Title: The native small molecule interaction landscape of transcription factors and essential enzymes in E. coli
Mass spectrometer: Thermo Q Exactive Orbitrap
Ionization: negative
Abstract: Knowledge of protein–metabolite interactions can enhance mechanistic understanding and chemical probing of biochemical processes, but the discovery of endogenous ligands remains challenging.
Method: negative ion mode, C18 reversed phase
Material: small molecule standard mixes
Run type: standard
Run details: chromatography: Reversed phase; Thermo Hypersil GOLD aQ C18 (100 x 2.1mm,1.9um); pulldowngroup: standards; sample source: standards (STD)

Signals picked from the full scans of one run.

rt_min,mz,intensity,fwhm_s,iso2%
7.11,613.172,1.1e5,16,-
7.11,505.332,1.0e5,7,-
7.11,397.368,7.9e4,18,-
7.13,340.330,1.6e5,16,-
7.13,543.283,7.4e4,59,-
7.14,343.303,1.7e5,41,-
7.14,511.293,8.6e4,43,-
7.14,609.509,6.8e4,38,-
7.14,479.321,6.7e4,75,-
7.16,537.488,8.5e4,22,-
7.18,419.301,3.0e5,46,-
7.18,479.446,3.0e5,15,-
7.18,383.316,1.6e5,31,-
7.21,481.426,1.1e5,30,-
7.21,594.518,7.2e4,17,-
7.23,465.306,2.2e6,35,6
7.23,283.141,7.1e4,9,-
7.23,413.345,7.0e4,45,-
7.26,593.514,1.4e5,21,-
7.28,297.279,5.8e5,19,-
7.28,467.312,8.8e4,30,-
7.33,565.519,7.1e4,29,-
7.36,509.493,8.7e4,15,-
7.36,563.504,7.8e4,25,-
7.38,368.361,1.7e5,17,-
7.38,581.514,1.3e5,17,-
7.38,493.462,8.3e4,19,-
7.42,507.477,1.0e6,16,-
7.42,411.347,1.2e5,80,-
7.43,367.357,6.1e5,18,-
7.47,397.332,2.6e5,26,-
7.47,577.519,1.4e5,18,-
7.52,311.295,1.5e6,14,-
7.52,327.308,6.8e5,109,-
7.52,523.509,7.6e4,17,-
7.52,379.282,7.5e4,12,-
7.55,398.335,6.6e4,31,-
7.57,381.373,5.3e5,20,-
7.59,635.561,1.1e5,24,-
7.59,337.311,1.0e5,14,-
7.60,521.493,2.1e5,19,-
7.64,627.559,1.1e5,16,-
7.65,637.589,2.9e5,18,-
7.70,799.547,1.0e5,5,-
7.72,452.093,7.3e4,9,-
7.76,395.389,1.3e5,38,-
7.81,328.312,1.5e5,102,-
7.81,623.561,8.7e4,22,-
7.81,813.563,7.7e4,4,-
7.84,801.563,7.0e4,4,-
7.86,523.330,7.7e4,14,-
7.88,549.524,5.5e5,23,-
7.89,704.298,8.5e4,4,-
7.91,619.566,9.2e4,20,-
7.93,550.528,2.0e5,24,-
7.94,410.408,1.3e5,24,-
7.94,677.433,1.0e5,5,-
7.98,176.983,1.7e5,124,-
7.99,409.404,4.3e5,24,-
7.99,425.363,1.6e5,53,-
8.01,677.608,7.5e4,34,-
8.11,339.326,4.9e5,20,-
8.13,423.420,3.6e5,31,-
8.13,563.540,1.3e5,28,-
8.15,482.886,1.7e5,131,-
8.16,278.924,1.6e5,135,-
8.16,346.911,1.3e5,128,-
8.37,353.342,2.4e5,29,-
8.42,414.899,1.4e5,120,-
8.42,260.958,8.4e4,113,-
8.45,437.436,9.6e4,43,-
8.49,591.571,3.1e5,30,-
8.49,328.945,1.1e5,90,-
8.52,356.940,3.3e5,133,-
8.52,464.919,1.3e5,103,-
8.52,280.920,8.2e4,123,-
8.52,484.882,7.8e4,128,-
8.52,522.878,6.6e4,95,-
8.54,451.451,2.5e5,33,-
8.54,550.873,1.6e5,115,-
8.54,532.907,1.2e5,91,-
8.56,396.932,1.1e5,105,-
8.56,696.878,7.3e4,109,-
8.61,591.462,8.7e4,10,-
8.66,452.455,8.3e4,35,-
8.68,560.902,2.8e5,113,-
8.71,605.587,7.5e4,42,-
8.74,581.526,5.0e5,7,-
8.74,394.102,1.1e5,123,-
8.76,367.358,5.2e5,31,-
8.76,492.915,3.2e5,122,-
8.76,827.588,1.6e5,7,-
8.76,571.496,7.4e4,8,-
8.78,686.849,7.4e4,92,-
8.81,424.927,3.2e5,127,-
8.81,628.890,1.5e5,100,-
8.81,618.861,1.1e5,107,-
8.83,416.895,7.2e4,124,-
8.86,465.467,1.9e5,39,-
8.93,841.604,3.7e5,7,18
8.93,831.575,1.1e5,6,-
9.08,634.622,8.4e4,39,-
9.13,633.619,1.6e5,42,-
9.13,382.377,7.1e4,38,-
9.53,609.557,7.6e5,9,9
9.54,599.528,1.8e5,9,39
